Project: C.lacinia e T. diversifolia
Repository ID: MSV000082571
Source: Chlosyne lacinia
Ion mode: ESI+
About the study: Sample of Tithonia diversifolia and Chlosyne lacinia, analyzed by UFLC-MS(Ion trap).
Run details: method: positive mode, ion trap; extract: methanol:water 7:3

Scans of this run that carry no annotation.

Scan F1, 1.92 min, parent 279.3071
<mz>149.131 191.158 201.131 205.113 219.121 223.157 261.055</mz>
<RelativeIntensity>100 5 8 45 46 9 6</RelativeIntensity>

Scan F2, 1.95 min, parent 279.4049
<mz>149.109 201.157 205.123 219.162 261.055</mz>
<RelativeIntensity>100 10 49 40 4</RelativeIntensity>

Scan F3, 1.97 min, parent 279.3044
<mz>149.140 191.149 201.068 205.174 219.129</mz>
<RelativeIntensity>100 9 13 35 50</RelativeIntensity>

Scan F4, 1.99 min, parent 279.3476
<mz>149.158 191.140 201.079 205.143 219.114</mz>
<RelativeIntensity>100 6 7 51 62</RelativeIntensity>

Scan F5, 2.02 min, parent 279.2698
<mz>149.122 201.130 204.769 205.122 219.164 261.241</mz>
<RelativeIntensity>100 15 9 33 60 4</RelativeIntensity>

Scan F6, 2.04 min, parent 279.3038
<mz>149.107 201.111 205.079 219.100 223.153</mz>
<RelativeIntensity>100 6 59 85 4</RelativeIntensity>

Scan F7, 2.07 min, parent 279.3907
<mz>149.126 201.182 205.176 219.133</mz>
<RelativeIntensity>100 7 46 89</RelativeIntensity>

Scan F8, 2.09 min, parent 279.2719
<mz>149.114 201.136 205.143 219.129</mz>
<RelativeIntensity>100 13 55 57</RelativeIntensity>

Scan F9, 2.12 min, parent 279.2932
<mz>149.136 201.155 205.126 219.148 223.104 238.002</mz>
<RelativeIntensity>100 20 43 56 5 4</RelativeIntensity>

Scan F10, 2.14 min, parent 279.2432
<mz>149.130 201.114 205.140 219.165</mz>
<RelativeIntensity>100 9 50 55</RelativeIntensity>

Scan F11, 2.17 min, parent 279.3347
<mz>149.136 201.157 205.118 219.099</mz>
<RelativeIntensity>100 10 31 54</RelativeIntensity>

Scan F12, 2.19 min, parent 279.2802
<mz>149.104 201.088 205.136 219.130</mz>
<RelativeIntensity>100 11 40 56</RelativeIntensity>
